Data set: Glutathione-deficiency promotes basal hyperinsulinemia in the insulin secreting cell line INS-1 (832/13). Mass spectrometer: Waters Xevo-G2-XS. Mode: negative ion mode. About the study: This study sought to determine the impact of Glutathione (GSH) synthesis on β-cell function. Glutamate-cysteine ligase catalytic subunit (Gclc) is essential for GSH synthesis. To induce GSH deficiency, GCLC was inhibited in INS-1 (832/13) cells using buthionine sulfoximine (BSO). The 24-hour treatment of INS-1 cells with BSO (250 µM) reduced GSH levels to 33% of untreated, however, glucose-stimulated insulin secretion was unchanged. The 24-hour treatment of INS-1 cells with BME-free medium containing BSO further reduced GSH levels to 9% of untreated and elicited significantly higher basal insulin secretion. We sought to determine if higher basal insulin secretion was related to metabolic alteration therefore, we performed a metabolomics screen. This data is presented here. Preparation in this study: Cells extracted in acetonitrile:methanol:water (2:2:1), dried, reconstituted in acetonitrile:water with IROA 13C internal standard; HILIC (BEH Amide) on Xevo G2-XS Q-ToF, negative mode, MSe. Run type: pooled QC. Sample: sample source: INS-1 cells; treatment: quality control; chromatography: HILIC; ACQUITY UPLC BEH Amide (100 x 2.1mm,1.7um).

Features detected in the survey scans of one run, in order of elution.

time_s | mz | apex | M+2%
316 | 442.002 | 7.0e3 | -
316 | 651.023 | 6.7e3 | -
317 | 492.989 | 4.4e4 | -
317 | 560.976 | 3.2e4 | -
317 | 926.969 | 2.4e4 | 24
317 | 673.003 | 1.5e4 | -
317 | 791.981 | 1.1e4 | -
317 | 784.974 | 1.1e4 | -
317 | 825.974 | 1.1e4 | -
317 | 750.978 | 9.5e3 | -
317 | 743.970 | 8.6e3 | -
317 | 709.977 | 6.8e3 | -
317 | 510.023 | 6.7e3 | -
317 | 885.963 | 6.6e3 | -
317 | 967.973 | 6.5e3 | -
317 | 859.969 | 6.0e3 | -
317 | 1001.964 | 6.0e3 | -
317 | 733.030 | 5.4e3 | -
317 | 241.009 | 6.1e4 | -
317 | 427.016 | 5.6e4 | -
317 | 345.016 | 5.5e4 | -
317 | 410.986 | 4.8e4 | -
317 | 1076.961 | 3.1e4 | -
317 | 994.958 | 2.2e4 | -
317 | 328.983 | 1.6e4 | -
317 | 323.015 | 1.5e4 | -
317 | 495.002 | 1.3e4 | -
317 | 487.020 | 1.2e4 | -
317 | 860.984 | 1.2e4 | -
317 | 405.018 | 1.2e4 | -
317 | 844.965 | 1.1e4 | -
317 | 413.000 | 1.1e4 | -
317 | 569.020 | 1.0e4 | -
317 | 1062.944 | 9.8e3 | -
317 | 1144.950 | 9.6e3 | -
317 | 818.966 | 6.4e3 | -
317 | 912.952 | 1.3e4 | -
317 | 778.984 | 1.0e4 | -
317 | 696.979 | 7.4e3 | -
317 | 980.948 | 7.4e3 | -
317 | 919.961 | 7.2e3 | -
317 | 777.965 | 6.0e3 | -
317 | 762.959 | 5.5e3 | -
317 | 837.959 | 5.4e3 | -
318 | 141.291 | 1.2e4 | -
318 | 396.971 | 1.0e4 | -
318 | 478.975 | 9.3e3 | -
318 | 736.965 | 6.2e3 | -
318 | 830.949 | 5.9e3 | -
318 | 546.959 | 5.6e3 | -
318 | 246.981 | 1.2e4 | -
319 | 483.099 | 7.6e3 | -
319 | 764.037 | 5.6e3 | -
319 | 436.024 | 3.6e4 | 7
319 | 518.027 | 2.0e4 | 8
319 | 600.030 | 1.6e4 | -
319 | 586.014 | 1.5e4 | -
319 | 360.127 | 9.9e3 | -
319 | 668.017 | 9.8e3 | -
319 | 682.034 | 9.7e3 | -
319 | 330.999 | 7.4e3 | -
319 | 354.020 | 2.9e4 | -
319 | 422.008 | 2.3e4 | -
319 | 504.009 | 1.5e4 | -
319 | 340.004 | 1.4e4 | -
319 | 272.018 | 9.6e3 | -
319 | 211.074 | 8.0e3 | -
319 | 407.993 | 7.1e3 | -
319 | 571.997 | 6.3e3 | -
319 | 401.096 | 6.2e3 | -
319 | 653.996 | 5.6e3 | -
319 | 190.014 | 4.6e4 | 5
319 | 319.094 | 3.8e4 | 6
319 | 112.984 | 1.0e4 | -
320 | 281.106 | 3.9e4 | -
320 | 108.011 | 2.5e4 | -
320 | 251.097 | 2.2e4 | -
320 | 175.998 | 1.7e4 | -
320 | 368.091 | 7.0e3 | -
321 | 233.084 | 5.3e3 | -
321 | 263.096 | 1.3e4 | -
321 | 233.088 | 6.3e3 | -
322 | 424.122 | 1.3e4 | -
322 | 222.076 | 5.3e3 | -
322 | 170.042 | 3.0e4 | 4
322 | 342.119 | 1.7e4 | -
322 | 416.051 | 8.6e3 | -
322 | 334.048 | 8.0e3 | -
322 | 156.026 | 5.5e3 | -
323 | 134.046 | 4.3e4 | -
323 | 88.039 | 1.6e4 | -
323 | 239.065 | 8.3e3 | -
323 | 199.070 | 5.4e3 | -
323 | 376.070 | 6.8e3 | -
323 | 294.065 | 2.8e4 | 7
324 | 383.148 | 1.6e4 | -
324 | 201.024 | 6.6e3 | -
325 | 374.092 | 7.0e3 | -
325 | 214.071 | 1.5e4 | -
325 | 150.041 | 1.4e4 | -
325 | 196.993 | 1.2e4 | -
325 | 347.074 | 1.0e4 | -
325 | 165.039 | 6.7e3 | -
325 | 255.232 | 6.0e3 | -
325 | 180.065 | 5.6e3 | -
325 | 172.956 | 2.7e4 | 8
325 | 154.946 | 1.7e4 | -
325 | 322.068 | 1.4e4 | 8
325 | 130.061 | 1.0e4 | -
325 | 232.922 | 7.8e3 | 13
325 | 116.070 | 6.7e3 | -
326 | 283.111 | 2.2e4 | -
326 | 215.038 | 1.4e4 | -
326 | 442.165 | 9.2e3 | -
326 | 232.925 | 8.5e3 | -
326 | 390.140 | 8.1e3 | -
329 | 364.057 | 6.7e3 | -
330 | 241.009 | 6.5e4 | -
330 | 382.050 | 7.7e3 | -
330 | 140.032 | 5.9e3 | -
330 | 203.027 | 2.4e4 | -
330 | 378.130 | 2.0e4 | 9
330 | 400.128 | 1.8e4 | -
330 | 186.037 | 1.6e4 | -
330 | 74.023 | 1.3e4 | -
330 | 341.092 | 1.2e4 | -
330 | 454.185 | 9.6e3 | -
330 | 423.095 | 8.1e3 | -
330 | 481.183 | 8.0e3 | -
330 | 482.130 | 6.9e3 | -
330 | 282.058 | 6.4e3 | -
330 | 564.135 | 5.9e3 | -
330 | 505.099 | 5.9e3 | -
330 | 263.103 | 5.9e3 | -
330 | 431.156 | 5.5e3 | -
331 | 187.096 | 2.2e4 | -
332 | 386.081 | 1.1e4 | -
332 | 245.326 | 2.5e4 | -
332 | 78.957 | 7.6e3 | -
332 | 171.005 | 6.3e3 | -
332 | 327.044 | 5.7e3 | -
332 | 330.019 | 5.7e3 | -
332 | 152.994 | 1.6e4 | -
332 | 248.973 | 8.3e3 | -
333 | 554.091 | 1.0e4 | 10
333 | 253.087 | 7.8e3 | -
333 | 427.097 | 7.2e3 | -
333 | 124.006 | 8.1e4 | 4
333 | 286.366 | 2.6e4 | -
333 | 218.009 | 1.4e4 | -
333 | 201.024 | 5.7e3 | -
334 | 430.156 | 2.5e4 | -
334 | 166.017 | 1.4e4 | 6
334 | 595.108 | 1.4e4 | 12
334 | 371.036 | 1.0e4 | -
334 | 268.048 | 7.7e3 | -
334 | 546.143 | 5.9e3 | -
334 | 518.104 | 5.9e3 | -
335 | 327.085 | 1.9e4 | 8
335 | 562.164 | 1.0e4 | 13
335 | 374.094 | 8.2e3 | -
335 | 79.956 | 5.3e3 | -
335 | 367.060 | 8.3e4 | 8
335 | 172.036 | 8.1e4 | -
335 | 345.078 | 4.6e4 | 41
336 | 360.137 | 2.0e4 | 5
337 | 177.037 | 2.2e4 | -
337 | 280.029 | 1.2e4 | -
338 | 195.303 | 1.7e4 | -
338 | 336.091 | 1.1e4 | -
338 | 327.094 | 1.1e4 | -
338 | 177.040 | 2.2e4 | -
339 | 162.029 | 2.3e4 | -
339 | 165.039 | 1.7e4 | -
339 | 215.065 | 1.2e4 | -
339 | 74.023 | 8.7e3 | -
339 | 172.956 | 2.3e4 | 8
339 | 238.094 | 1.5e4 | -
339 | 154.946 | 1.3e4 | -
339 | 156.026 | 1.3e4 | -
339 | 171.038 | 1.1e4 | -
339 | 232.925 | 9.9e3 | -
339 | 239.090 | 7.7e3 | -
340 | 518.100 | 6.1e3 | 17
340 | 376.066 | 5.6e3 | -
340 | 357.139 | 5.2e3 | -
340 | 198.087 | 8.4e3 | -
340 | 301.075 | 8.4e3 | -
340 | 130.086 | 5.7e3 | -
340 | 288.056 | 1.8e4 | -
341 | 302.061 | 1.2e4 | -
341 | 419.182 | 1.9e4 | -
342 | 242.079 | 3.5e4 | -
342 | 387.109 | 2.0e4 | 8
343 | 343.080 | 3.5e4 | -
343 | 196.993 | 6.2e3 | -
343 | 398.122 | 5.7e3 | -
343 | 447.207 | 9.1e3 | -
344 | 371.036 | 2.5e4 | -
344 | 427.098 | 1.4e4 | -
